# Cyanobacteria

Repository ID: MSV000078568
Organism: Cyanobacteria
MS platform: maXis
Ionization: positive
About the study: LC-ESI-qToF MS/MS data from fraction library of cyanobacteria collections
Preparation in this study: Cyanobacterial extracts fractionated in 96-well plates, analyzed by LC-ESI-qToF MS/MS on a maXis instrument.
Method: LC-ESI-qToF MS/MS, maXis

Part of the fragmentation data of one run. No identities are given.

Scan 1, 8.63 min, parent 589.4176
243.1659 6
333.1981 7
447.2169 17
460.2232 26
461.2319 12
492.2471 9
505.2196 15
506.2355 7
515.2438 8
517.2602 6
518.2321 7
520.2448 6
533.2557 100
534.2546 17
561.2568 7
565.2809 11
575.2750 6
587.4150 15

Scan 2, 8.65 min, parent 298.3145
95.0880 24
102.0946 20
167.9176 18
226.2158 16
228.2328 100
229.2328 18
230.2298 14
233.9137 15
244.9694 15
250.1237 19
257.2435 18
281.2781 14
283.1773 16
296.2839 16

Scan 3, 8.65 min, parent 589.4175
447.2148 20
459.2127 9
460.2288 22
461.2363 13
462.2334 8
473.2309 6
477.2664 10
492.2475 14
505.2251 33
506.2252 7
519.2408 10
533.2549 100
534.2593 17
549.2469 6
561.2863 7
564.2381 9
565.2776 13
575.2651 6

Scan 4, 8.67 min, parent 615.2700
110.9777 4
187.1149 4
233.1320 4
277.9633 4
311.1775 4
320.2914 100
321.2938 16
335.9476 5
442.1701 5
479.8628 4
510.2875 5
539.2396 20
540.2423 11
541.2562 7
571.3560 5
587.2780 4
613.3362 31

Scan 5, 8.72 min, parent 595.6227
161.0560 7
198.0509 7
228.2282 9
298.3076 100
299.3122 26
300.3119 9
359.2089 7
386.8391 7
461.2302 7
505.3145 8
533.2518 8
543.2960 8
550.8327 9
561.2781 16
563.3011 8
593.2757 24
593.3948 8
593.4578 7

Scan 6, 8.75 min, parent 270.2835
135.9467 87
149.1312 100
172.1582 76
229.0340 81
229.2070 80
230.8794 69
255.1821 78

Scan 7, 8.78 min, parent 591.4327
107.0481 4
233.1136 6
279.1915 14
280.1937 8
295.1936 15
299.2064 4
313.2050 7
314.2097 5
331.2136 8
333.2022 21
333.9694 4
536.7388 5
549.4241 5
551.4312 11
568.3054 5
587.4017 5
589.4066 100
591.4246 43

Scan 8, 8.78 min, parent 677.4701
150.0953 75
209.0942 40
279.1944 74
303.1891 63
375.2127 64
376.2136 43
380.2964 100
404.8284 41
601.2310 55
631.4187 75
632.4291 57
673.4677 52
674.4197 45
674.4613 68
674.5099 43
675.4426 48
675.4579 76
675.5142 42

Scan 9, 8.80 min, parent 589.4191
58.0183 11
81.8666 9
105.0659 10
233.1117 27
276.1404 9
279.1909 100
280.1953 14
281.1939 13
295.2022 18
296.1951 16
313.2046 16
323.2462 9
333.1642 10
333.2031 41
334.1999 16
335.2156 32
551.4274 15
587.3943 18

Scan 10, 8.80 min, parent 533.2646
119.0847 35
207.1356 17
279.2292 19
285.7311 16
295.1911 31
461.2583 19
473.2292 16
477.2641 19
485.2055 19
500.2184 36
500.8880 16
501.2281 20
505.2534 28
515.2431 100
516.2439 55
517.2440 38
531.2799 20
531.3396 23

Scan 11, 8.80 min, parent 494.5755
121.0616 81
131.0848 69
173.1385 65
183.1310 76
191.0141 94
193.1187 69
217.1008 100
225.1537 90
239.2388 79
240.0808 79
242.0740 60
268.3119 69
269.1504 63
279.1983 65
294.2380 74
297.0990 69
447.1127 65
461.2925 61

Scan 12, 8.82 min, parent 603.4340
153.0919 25
164.1447 29
171.1148 28
217.1770 26
230.1808 26
279.0851 28
279.1898 85
342.1478 28
347.2191 100
348.2162 30
403.2272 25
432.1357 36
531.3239 26
540.3910 30
562.9031 25
600.4100 31
600.4456 25
601.3740 75

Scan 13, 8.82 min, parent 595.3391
247.2073 29
280.1917 49
289.2112 35
295.1910 100
301.2114 37
307.2247 37
313.2006 33
330.2037 28
338.1608 31
359.2153 43
537.2785 47
538.2846 33
551.4404 28
567.3362 27
591.4144 45
592.4237 64
593.2737 40
593.4155 40

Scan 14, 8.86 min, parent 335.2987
81.8848 72
96.8936 73
139.9981 60
212.1096 63
225.1691 61
234.1784 61
236.0217 64
252.8127 69
271.1662 69
280.1609 63
295.1953 58
296.1981 66
314.1228 73
315.0901 67
332.3326 100
332.3999 58
333.2132 58
333.2750 60

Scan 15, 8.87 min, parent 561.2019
109.1069 46
127.0760 43
133.0909 40
143.0858 42
147.1119 46
232.1240 43
250.1740 40
257.1891 78
261.2298 39
263.1312 41
275.1966 59
288.9232 41
307.2237 85
386.1044 46
395.2151 43
525.2092 100
527.2081 55
559.4286 47

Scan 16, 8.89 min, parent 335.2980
95.0861 74
109.0987 61
147.1160 64
222.8904 58
237.0627 53
250.0012 68
253.0409 62
255.0998 57
257.7835 58
293.1202 62
293.1782 51
293.2088 58
294.3141 53
295.1889 100
321.1359 57
323.7771 60
333.2733 62
333.3370 88

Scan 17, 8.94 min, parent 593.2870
271.0719 11
421.2379 23
433.2320 16
447.2349 11
460.2253 15
461.2308 23
465.2298 12
476.2534 23
479.2449 14
487.2576 12
522.2974 33
523.3009 31
533.2552 100
534.2516 27
564.2397 15
566.2881 24
567.2958 17
591.4205 18

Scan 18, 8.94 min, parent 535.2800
224.1013 21
419.1884 22
434.2451 22
435.2517 100
436.2604 30
447.2156 44
448.2202 47
461.2346 21
462.2506 25
463.2883 29
464.2843 24
477.2198 32
506.2386 44
507.2764 50
508.2722 70
516.2348 21
518.2718 24
533.2508 91

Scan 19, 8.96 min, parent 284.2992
93.0686 48
114.1067 38
123.0761 41
123.1192 45
123.8435 38
130.1219 52
143.0310 38
149.1263 40
153.1208 44
163.1463 96
164.1475 44
215.8975 41
247.2394 89
262.2376 39
265.2515 100
267.2278 41
269.3109 39
282.2735 82

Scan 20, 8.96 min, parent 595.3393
155.0662 23
237.1535 28
407.2207 33
421.2351 25
437.2990 22
469.2226 27
479.2447 23
494.2621 48
522.2972 73
523.2970 46
533.2539 35
534.2659 41
535.2580 27
567.2874 64
568.2999 43
592.2570 27
593.2729 100
593.4036 32

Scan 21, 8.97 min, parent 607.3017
166.0528 25
205.1185 25
226.9507 27
246.8574 28
293.6857 25
320.1517 23
346.3134 23
385.7563 24
460.2237 30
473.2190 23
475.1737 23
505.2126 28
519.2324 27
533.2521 100
534.2535 62
535.2641 57
536.2751 31
605.4167 29

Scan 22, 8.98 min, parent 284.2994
97.0658 38
101.0913 36
107.0870 34
110.1089 48
123.1179 34
125.0932 35
135.1161 66
145.8629 41
149.1394 35
179.0998 33
186.1545 33
191.1780 47
196.1771 36
225.9128 36
247.2363 100
251.1565 45
265.2510 95
282.2896 41

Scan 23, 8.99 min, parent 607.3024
301.1670 25
336.3297 15
434.2450 34
447.2225 21
448.2254 17
460.2223 18
461.2305 18
473.2469 26
477.2271 19
506.2216 19
519.2390 19
533.2519 100
534.2576 32
535.2635 82
536.2737 56
550.2463 22
579.2944 17
605.4271 17

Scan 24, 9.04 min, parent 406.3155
113.0396 86
134.9967 69
190.0252 100
228.8663 73
248.0249 90
272.0973 78
333.2781 69
342.8658 82
355.7133 80
364.3311 96
379.2978 73
391.3306 77
404.3362 71

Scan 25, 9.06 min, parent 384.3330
105.0678 100
122.0946 37
128.9427 10
148.0733 12
161.1271 11
163.1469 21
219.0881 13
243.1098 10
245.2225 11
246.1836 11
258.1871 10
263.2312 13
300.2215 13
302.2479 10
344.2054 11
350.3512 10
382.3239 11
382.4405 22

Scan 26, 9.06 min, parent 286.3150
133.0659 7
174.1538 5
184.2075 6
186.1793 6
207.1818 8
220.9335 6
221.1374 5
223.1397 6
224.1577 7
283.2340 6
284.1324 6
284.1827 6
284.2988 11
286.3115 100

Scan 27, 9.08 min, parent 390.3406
104.9989 71
109.1028 72
133.0821 79
145.0999 79
149.0269 100
203.8608 88
205.2015 88
230.9038 72
283.1573 71
299.1481 71
301.2172 90
304.2542 76
319.1557 76
320.8647 79
336.7981 95
346.3138 81
350.4112 79
387.3337 72

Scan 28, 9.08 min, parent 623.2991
137.0956 31
204.0626 34
226.9468 51
245.1439 31
245.2312 36
329.8360 32
407.3135 29
435.2165 42
462.1979 47
535.2595 84
563.2667 87
564.2595 100
564.3272 30
577.2371 32
609.4205 37
620.3671 30
620.4220 51
621.4114 36

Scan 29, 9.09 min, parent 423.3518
125.1294 70
129.0876 66
133.1051 85
166.0889 80
188.1100 95
203.8068 87
207.1706 67
217.9233 82
224.0984 62
226.9768 72
233.0926 70
288.9255 61
334.8577 66
337.1379 62
354.3866 100
381.3015 84
385.2504 70
420.4300 70

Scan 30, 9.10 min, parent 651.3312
219.2180 27
226.9518 33
241.1373 24
263.0572 24
361.2424 39
461.2469 25
490.2371 26
545.2479 25
559.2842 38
561.2864 100
563.2877 25
572.2794 24
589.2858 83
590.2840 25
591.2853 32
619.3117 24
648.4251 24
649.4382 32

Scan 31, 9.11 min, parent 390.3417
115.8931 78
161.0992 59
172.1150 76
222.1003 94
229.1224 100
240.8434 65
290.1761 56
312.1678 56
312.3296 79
331.1779 67
336.0638 64
345.8985 65
348.2753 62
371.2264 44
388.2071 64
388.3073 59

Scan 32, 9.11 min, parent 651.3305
226.9512 21
228.1714 25
474.2368 21
517.2657 29
538.8707 22
547.2819 21
561.2827 85
561.3609 23
562.2890 41
563.0929 23
563.2901 30
574.2923 26
589.2787 100
590.2836 37
591.2880 23
601.2728 21
602.2808 31
649.4550 26

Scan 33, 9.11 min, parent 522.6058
130.0003 66
194.1160 43
221.1373 62
226.9434 100
227.1204 52
251.1632 49
252.8694 69
254.1465 48
270.3254 63
320.8570 37
440.8980 46
452.2074 52
483.0456 45
491.2560 49
519.2911 56
520.5862 47

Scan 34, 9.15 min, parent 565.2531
158.9642 59
274.1833 34
309.2411 44
345.2476 36
362.9271 100
419.2184 36
430.9197 54
435.2602 42
452.2179 63
492.2053 54
495.2258 53
503.2538 36
505.2229 50
521.2597 37
521.7664 38
537.2503 47
542.0175 46
563.3959 42

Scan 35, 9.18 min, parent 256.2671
95.0879 88
99.1062 100
109.1006 90
113.1286 88
123.1114 96
139.9957 73
159.1148 84
163.1062 76
181.1543 73
185.1434 80
198.9290 86
207.0185 76
207.1760 98
224.1219 88
231.0850 80
238.2498 82
241.0567 88
254.0070 78

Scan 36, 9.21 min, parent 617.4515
134.0319 5
223.1314 5
247.2328 5
275.1639 8
279.1904 50
280.1955 10
343.2251 10
361.2334 100
362.2347 19
363.2411 5
492.1388 4
562.9278 5
569.4396 4
613.3337 8
614.3468 7
615.3472 6
615.4262 7
615.4831 5

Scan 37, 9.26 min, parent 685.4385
127.0401 6
187.9188 6
279.1965 12
280.1956 11
351.2534 8
361.2350 31
361.2798 9
362.2415 12
372.3148 7
383.2157 6
615.1575 7
617.4371 100
618.4387 61
618.5535 7
619.4368 13
644.4050 6
682.4113 7
683.4324 30

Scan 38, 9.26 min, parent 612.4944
109.0612 18
121.1035 14
184.8916 12
188.1153 13
189.1616 23
199.1368 19
247.2016 20
257.1927 19
263.1994 18
275.1982 84
276.2012 13
279.1896 26
303.2300 26
304.2330 17
321.2406 100
322.2459 15
361.2337 52
609.3571 13

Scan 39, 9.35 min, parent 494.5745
117.0683 53
165.1285 58
171.0582 61
211.1660 53
239.1583 76
240.2698 52
242.2855 59
268.3227 53
288.9282 100
292.8069 54
294.0342 61
438.2617 55
453.3242 52
463.2626 49
491.2949 60
492.3031 92
492.5438 51
492.8043 53

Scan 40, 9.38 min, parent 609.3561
189.0828 22
405.9463 24
421.2331 41
422.2367 42
426.8281 19
435.2577 30
479.2431 32
493.3096 20
494.2662 28
507.2697 30
508.2926 29
522.2960 98
523.3027 32
554.2815 24
563.3057 21
580.3030 23
581.3054 100
582.3062 53

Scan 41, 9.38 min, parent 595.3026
416.2243 35
420.2376 27
435.2335 36
465.2271 35
476.2184 46
476.2496 32
477.2249 65
503.2446 30
504.2369 37
521.3025 33
522.2935 47
523.3024 45
525.2914 41
549.2841 57
551.2947 100
567.2972 66
577.2810 78
578.2768 38

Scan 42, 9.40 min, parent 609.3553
226.9462 26
303.2292 39
356.1853 30
421.2360 75
422.2388 33
476.2549 37
479.2392 61
493.2545 63
507.2723 67
508.2734 27
522.2953 66
523.2996 55
535.2977 29
536.3215 28
553.2780 54
554.2730 29
581.3076 100
582.3104 57

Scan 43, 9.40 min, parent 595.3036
303.2257 29
421.2348 49
449.2375 36
465.2230 54
477.2233 85
478.2351 34
489.2295 32
495.2588 29
521.2607 42
523.3044 41
549.2794 100
550.2814 42
551.2880 47
563.2740 41
567.2881 46
568.2844 29
577.2799 88
578.2919 39

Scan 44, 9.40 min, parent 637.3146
226.9490 22
362.9265 51
385.2333 19
430.9116 23
435.2143 20
436.2103 17
449.2140 19
463.2150 29
490.2443 22
535.2325 18
535.2638 35
563.2606 100
564.2672 82
565.2751 29
569.3124 34
573.8436 20
591.2522 22
635.3698 28

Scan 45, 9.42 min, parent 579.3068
241.1797 28
275.1974 21
303.2402 23
339.2302 21
449.2317 29
460.2289 27
461.2334 50
462.2321 41
463.2191 32
477.2285 37
478.2265 35
495.2657 23
534.2521 43
561.2813 100
562.2841 70
563.2811 24
577.2825 23
577.3505 30

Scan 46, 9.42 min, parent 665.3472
247.2071 18
333.1832 17
359.1965 16
362.9249 32
473.2308 22
561.2762 74
562.2852 45
574.2747 19
583.2661 16
589.2781 100
590.2789 73
591.2902 61
592.2796 25
601.2823 34
602.3464 16
645.1561 16
662.4730 31
663.4315 37

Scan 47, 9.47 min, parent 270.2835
109.1091 100
118.9797 58
187.0497 80
190.0011 71
190.9130 82
214.8347 62
228.1629 65
252.2057 62
268.2631 77
268.2900 56

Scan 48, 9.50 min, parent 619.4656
184.9105 17
239.1137 16
243.1252 15
279.1893 50
295.2053 16
317.2097 17
345.2389 18
361.2342 15
363.2506 100
364.2547 22
424.8934 15
496.8966 19
518.3481 17
549.4144 15
574.2036 15
616.3905 17
617.3122 19
617.4357 78

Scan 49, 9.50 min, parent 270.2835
137.9800 70
188.1124 48
194.1160 51
198.8784 56
203.0910 56
234.2117 56
239.1229 51
251.1947 100
251.2389 48

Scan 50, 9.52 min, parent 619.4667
132.9876 9
221.1340 12
226.9540 10
254.9781 9
261.1392 9
279.1909 56
280.1934 15
319.2294 9
345.2295 10
361.2247 9
362.2406 9
363.2477 76
364.2556 13
411.1270 9
453.6554 9
561.3459 9
590.4409 9
617.4387 100

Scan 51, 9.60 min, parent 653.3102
421.2440 16
422.2473 11
451.2059 11
461.2430 9
503.2437 18
521.2905 19
537.2472 12
549.2871 21
550.2891 8
552.2734 9
566.2861 28
575.2613 8
576.2728 9
593.2855 9
635.2962 9
651.2925 8
651.3923 9
653.3008 100

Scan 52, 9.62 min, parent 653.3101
407.2293 32
422.2414 41
451.2119 42
465.2269 40
466.2258 38
503.2415 65
504.2484 36
521.2897 42
522.2928 32
549.2841 95
551.2670 31
566.2847 100
575.2667 30
593.2769 36
594.2787 30
609.3077 33
635.2819 44
651.2986 32

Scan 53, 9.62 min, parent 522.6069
184.8806 85
200.0814 94
202.8981 74
253.8545 75
270.2718 70
270.3246 96
271.3133 70
299.2748 100
311.2084 100
315.1497 72
315.1851 83
319.2261 70
385.2596 70
386.8473 70
437.2361 81
453.3001 77
519.8306 91
520.3392 70

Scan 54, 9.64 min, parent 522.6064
122.0975 58
183.0960 64
184.8913 65
235.1658 61
251.1535 55
270.3145 64
299.1989 58
301.1746 57
302.9667 58
316.9152 63
388.8489 80
441.3156 58
462.2122 63
474.8433 59
477.2665 64
505.4509 61
520.4023 80
520.5775 100

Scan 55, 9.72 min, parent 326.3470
118.1147 4
156.1310 4
158.1527 5
172.1637 7
186.1856 7
222.8957 5
248.9850 4
254.0638 4
256.2612 100
257.2662 14
258.2623 7
280.1837 4
307.1766 4

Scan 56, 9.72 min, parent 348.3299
233.1801 74
238.0160 70
280.9972 100
318.1637 98
346.2758 89

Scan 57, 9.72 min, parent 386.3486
105.0686 31
122.0931 11
178.1317 10
184.8832 9
190.1268 11
216.0640 11
221.1401 15
264.0711 14
324.3100 13
347.0133 10
348.3230 100
348.3679 11
348.4088 11
349.3158 11
351.3088 9
371.2129 11
375.6783 12
384.2065 16

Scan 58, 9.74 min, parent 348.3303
166.8025 63
315.0052 100
332.8717 72
346.1467 68

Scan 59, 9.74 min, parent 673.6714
348.3224 100
349.3257 21
350.3290 12

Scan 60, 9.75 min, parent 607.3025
110.9650 23
164.9901 24
226.9517 29
326.3376 24
431.1856 32
448.1326 23
448.2168 24
459.2155 26
462.2328 25
473.2364 26
474.2371 23
504.2945 23
505.2212 22
547.2688 100
548.2675 35
578.2661 29
579.2914 21
605.4197 27

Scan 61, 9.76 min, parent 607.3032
183.1125 24
239.1047 20
265.9703 24
402.0421 22
434.2370 27
448.2145 24
460.2188 28
473.2361 22
505.2191 20
506.2263 29
519.2653 21
547.2685 100
548.2665 79
549.2730 22
577.2557 28
579.2974 22
605.4267 35
605.5005 23

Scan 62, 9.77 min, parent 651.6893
117.0875 8
122.0999 7
158.9617 6
231.0911 6
235.0717 7
269.2130 6
326.3401 100
327.3416 24
515.7960 6
592.3057 8
598.8679 6
611.8841 6
621.2890 6
649.3710 6
649.4425 14
649.5283 6
650.0914 11
650.1337 8

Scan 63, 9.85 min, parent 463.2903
122.1106 40
133.0656 36
160.9651 33
175.0108 37
242.2784 35
243.2800 35
256.9555 40
311.2888 34
326.8811 34
347.2986 36
384.2129 50
393.2027 46
397.2131 52
461.1641 36
461.2966 37
461.3266 42
461.4890 34
463.2834 100

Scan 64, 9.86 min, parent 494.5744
217.1115 19
226.9487 100
242.2446 14
242.2838 22
270.2784 15
271.3101 14
279.1862 28
344.6558 13
349.1561 13
362.9291 16
385.6505 17
453.3439 21
454.3515 17
463.2818 15
486.3319 14
492.1453 20
492.5530 48
492.7988 14

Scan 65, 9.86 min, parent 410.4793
186.2200 73
204.9588 57
214.2512 59
224.0741 67
226.9464 83
239.1014 56
242.2880 64
281.1442 56
323.2279 73
341.2280 57
351.3874 100

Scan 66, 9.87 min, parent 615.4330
226.9529 20
252.8852 21
270.9726 23
275.1032 24
279.1927 30
319.2227 21
321.2321 21
343.2299 32
349.2156 20
359.2245 28
361.2308 53
362.2427 19
398.2514 24
451.2133 20
559.4432 20
600.4269 23
613.3343 100
615.4264 52

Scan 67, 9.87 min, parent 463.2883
120.9873 31
166.0860 26
199.0889 27
232.1275 36
242.2837 36
257.9491 29
262.7082 28
270.2948 37
330.1463 29
332.7262 27
350.8168 26
397.2313 28
400.2438 31
407.0656 27
428.2314 40
460.8021 54
461.4213 40
463.2904 100

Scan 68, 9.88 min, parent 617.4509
174.9453 32
230.0121 27
258.2178 28
263.1537 27
279.1963 91
280.1939 42
343.2297 37
345.0256 32
345.8949 31
361.2322 82
362.2374 41
363.2462 49
448.1494 29
534.8588 28
611.5934 29
614.3389 50
615.4260 100
615.4696 28

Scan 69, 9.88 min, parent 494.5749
172.1163 47
206.1546 40
226.9523 100
253.2399 41
270.2721 49
270.3146 41
288.9194 41
319.1198 40
361.8777 56
362.8969 40
433.1592 42
459.7941 41
475.6597 46
489.4624 51
491.2975 45
492.3022 69
492.5554 79
492.7439 53

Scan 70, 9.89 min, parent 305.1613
124.9623 82
240.8775 82
260.8824 96
303.1002 100
303.1412 65

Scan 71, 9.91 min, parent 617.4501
158.9718 14
221.1110 12
226.9516 15
241.1909 12
279.1948 35
320.2930 100
322.2423 16
361.2339 63
362.2397 13
363.2415 16
430.9173 16
449.2552 13
548.1795 12
614.3442 23
614.4117 23
614.9456 14
615.3417 17
615.4260 14

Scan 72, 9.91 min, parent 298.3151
102.0866 51
185.8863 52
193.2216 66
214.1408 56
233.0742 52
238.9099 66
256.1848 66
280.2609 60
283.2007 100
284.2098 73

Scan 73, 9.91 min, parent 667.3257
362.9238 35
421.2394 42
422.2426 33
451.2130 34
466.2327 54
503.2427 71
504.2442 42
521.2887 65
522.2955 78
549.2834 100
550.2845 48
551.2623 47
565.2739 36
566.2901 83
575.2537 38
576.2687 52
593.2795 53
649.2973 72

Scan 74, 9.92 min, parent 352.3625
121.1058 29
142.1209 31
200.1297 31
218.1731 29
237.0626 29
237.2710 29
240.2264 29
246.1795 41
247.2362 34
277.1376 40
287.2107 30
311.1879 29
313.3009 41
332.2404 40
344.3497 29
349.1715 34
349.3240 31
350.1877 100
